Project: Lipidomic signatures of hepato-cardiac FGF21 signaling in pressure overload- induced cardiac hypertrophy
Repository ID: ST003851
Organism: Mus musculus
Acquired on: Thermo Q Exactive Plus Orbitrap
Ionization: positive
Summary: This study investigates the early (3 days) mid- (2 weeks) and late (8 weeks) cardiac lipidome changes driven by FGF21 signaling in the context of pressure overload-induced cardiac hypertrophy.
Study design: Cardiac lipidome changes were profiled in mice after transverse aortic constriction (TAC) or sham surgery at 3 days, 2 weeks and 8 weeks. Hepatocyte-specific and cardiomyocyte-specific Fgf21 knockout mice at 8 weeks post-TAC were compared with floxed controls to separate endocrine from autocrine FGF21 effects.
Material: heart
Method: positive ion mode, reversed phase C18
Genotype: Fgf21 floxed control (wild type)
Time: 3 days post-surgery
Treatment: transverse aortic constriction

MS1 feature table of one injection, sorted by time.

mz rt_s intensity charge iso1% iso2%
800.656 843 2.6e5 - - -
339.289 843 2.1e5 - - -
844.661 843 2.0e5 1 68 -
814.670 843 1.3e5 - - -
902.732 843 1.3e5 - - -
838.182 843 1.2e5 - - -
208.133 843 1.2e5 - - -
348.326 843 1.1e5 - - -
677.675 843 9.1e4 - - -
589.567 845 1.3e5 - - -
611.628 845 9.1e4 - - -
575.503 846 2.7e5 - - -
922.660 846 1.4e5 - - -
866.661 846 1.2e5 1 55 -
670.611 848 2.0e6 - - -
706.682 848 2.0e6 - - -
894.694 848 5.2e5 1 60 -
651.638 848 3.3e5 - - -
920.711 848 1.1e5 - - -
828.647 850 5.3e5 1 47 -
654.639 850 4.0e5 - - -
874.653 850 1.6e5 1 49 -
364.232 850 1.3e5 - - -
196.133 850 1.2e5 - - -
170.117 850 7.0e4 - - -
169.133 850 6.9e4 - - -
834.679 852 1.3e6 - - -
802.633 852 9.8e5 1 47 13
794.687 852 7.7e5 - - -
632.634 852 2.3e5 - - -
816.649 852 1.5e5 - - -
728.604 852 9.0e4 - - -
195.185 852 7.3e4 - - -
329.005 852 7.2e4 - - -
577.519 853 2.4e5 - - -
824.614 853 1.6e5 - - -
896.711 853 1.4e5 - - -
152.070 853 1.4e5 - - -
852.648 854 1.2e6 1 56 15
757.722 854 4.4e5 - - -
874.629 854 2.4e5 1 53 -
878.663 854 1.6e5 - - -
892.677 854 1.3e5 1 67 -
372.238 854 7.2e4 - - -
749.750 854 1.9e6 1 52 -
870.695 854 1.7e6 1 53 15
706.683 854 1.7e6 1 46 -
692.667 854 1.0e6 1 42 -
707.703 854 8.6e5 1 48 -
721.718 854 3.9e5 - - -
352.232 854 7.8e4 - - -
567.574 854 6.9e4 - - -
840.702 855 1.0e5 - - -
818.720 856 8.3e5 1 24 -
764.524 856 1.1e5 - - -
656.583 857 1.6e5 - - -
828.649 858 5.0e5 1 52 -
698.630 858 9.3e4 - - -
682.599 859 3.7e5 - - -
906.260 859 3.4e5 1 84 -
1074.790 859 1.4e5 1 78 -
850.630 859 1.1e5 - - -
650.646 860 7.8e5 1 49 -
708.615 860 3.9e5 - - -
851.698 860 3.8e5 1 50 -
882.709 860 2.9e5 1 54 26
868.694 860 2.1e5 1 54 -
846.638 860 2.0e5 1 54 -
911.761 860 1.0e5 1 67 -
624.630 861 1.3e6 1 41 -
832.680 861 1.7e5 1 52 -
225.209 862 4.6e5 1 13 35
858.695 862 2.5e5 1 50 -
156.138 862 1.1e5 - - -
238.212 862 7.7e4 - - -
330.227 863 8.3e4 - - -
668.655 864 1.3e6 1 44 -
577.519 864 9.2e5 1 36 -
1028.789 864 6.5e5 1 60 -
662.645 864 6.2e5 1 44 -
1033.744 864 3.5e5 1 57 -
644.634 864 2.8e5 - - -
575.503 864 1.3e5 - - -
342.227 864 9.6e4 - - -
304.211 864 6.8e4 - - -
694.682 865 1.2e6 1 43 -
680.666 865 5.8e5 - - -
786.637 865 4.6e5 - - -
651.534 865 3.1e5 - - -
826.712 865 2.3e5 - - -
282.279 865 2.3e5 - - -
318.315 865 1.5e5 - - -
366.248 865 1.4e5 - - -
420.259 865 1.3e5 - - -
492.316 865 1.1e5 - - -
488.358 865 1.0e5 - - -
486.343 865 9.5e4 - - -
478.337 865 9.4e4 - - -
195.149 865 9.1e4 - - -
384.274 865 9.0e4 - - -
235.169 865 8.9e4 - - -
352.305 865 8.8e4 - - -
504.316 865 8.8e4 - - -
444.332 865 8.6e4 - - -
227.175 865 8.6e4 - - -
436.290 865 8.5e4 - - -
337.273 865 8.5e4 - - -
530.369 865 8.4e4 - - -
601.520 865 8.3e4 - - -
358.222 865 8.3e4 - - -
476.285 865 8.1e4 - - -
346.258 865 8.0e4 - - -
318.227 865 7.3e4 - - -
452.322 865 7.0e4 - - -
250.144 865 6.9e4 - - -
835.599 867 1.6e6 - - -
796.633 867 1.3e6 - - -
841.679 867 1.1e6 - - -
778.590 867 3.2e5 - - -
406.279 867 2.6e5 - - -
603.534 867 2.6e5 - - -
151.075 867 2.2e5 - - -
434.311 867 1.8e5 - - -
420.295 867 1.7e5 - - -
400.269 867 1.7e5 - - -
831.703 867 1.6e5 - - -
474.306 867 1.5e5 - - -
490.337 867 1.5e5 - - -
394.280 867 1.5e5 - - -
460.290 867 1.4e5 - - -
402.248 867 1.4e5 - - -
358.258 867 1.4e5 - - -
529.440 867 1.4e5 - - -
176.139 867 1.3e5 - - -
408.295 867 1.2e5 - - -
478.301 867 1.2e5 - - -
458.347 867 1.0e5 - - -
432.280 867 9.7e4 - - -
573.440 867 9.6e4 - - -
432.259 867 9.4e4 - - -
272.258 867 9.2e4 - - -
356.243 867 9.0e4 - - -
472.327 867 8.9e4 - - -
274.164 867 8.9e4 - - -
182.190 867 8.2e4 - - -
193.122 867 8.0e4 - - -
239.128 867 7.9e4 - - -
442.316 867 7.7e4 - - -
388.233 867 7.5e4 - - -
414.321 867 7.4e4 - - -
212.128 867 7.2e4 - - -
278.175 867 7.1e4 - - -
515.424 870 2.7e5 1 39 -
804.685 870 1.6e5 1 69 -
502.373 870 1.2e5 - - -
416.264 870 1.2e5 - - -
430.316 870 1.1e5 - - -
211.133 870 8.9e4 - - -
884.711 870 8.2e4 - - -
695.504 871 9.4e5 - - -
788.653 871 1.9e5 - - -
372.274 871 1.1e5 - - -
370.258 871 9.5e4 - - -
316.211 871 9.3e4 - - -
694.635 872 2.9e5 - - -
346.222 872 1.6e5 - - -
348.238 872 1.5e5 - - -
211.193 873 4.2e5 - - -
239.225 873 2.1e5 - - -
668.619 873 1.3e5 - - -
812.696 873 1.1e5 - - -
854.744 873 9.0e4 - - -
252.228 873 8.6e4 - - -
562.404 873 6.8e4 - - -
213.190 874 1.5e5 - - -
638.646 876 3.9e5 1 54 -
176.128 876 1.2e5 - - -
1199.895 876 1.1e5 - - -
422.275 876 1.0e5 - - -
386.290 876 9.0e4 - - -
800.647 876 8.5e4 - - -
894.693 876 7.0e4 - - -
374.290 876 6.9e4 - - -
518.369 876 6.8e4 - - -
608.635 877 9.2e5 - - -
676.659 877 2.8e5 - - -
376.232 877 1.7e5 - - -
378.248 877 1.5e5 - - -
376.269 877 1.4e5 - - -
320.206 877 1.3e5 - - -
726.661 877 8.6e4 - - -
244.190 877 7.0e4 - - -
872.710 878 1.8e6 1 52 16
846.695 878 9.1e5 1 52 15
843.731 878 7.6e5 1 50 15
360.238 878 2.2e5 - - -
1101.892 878 1.7e5 - - -
448.290 878 1.6e5 - - -
390.284 878 1.6e5 - - -
1073.861 878 1.5e5 - - -
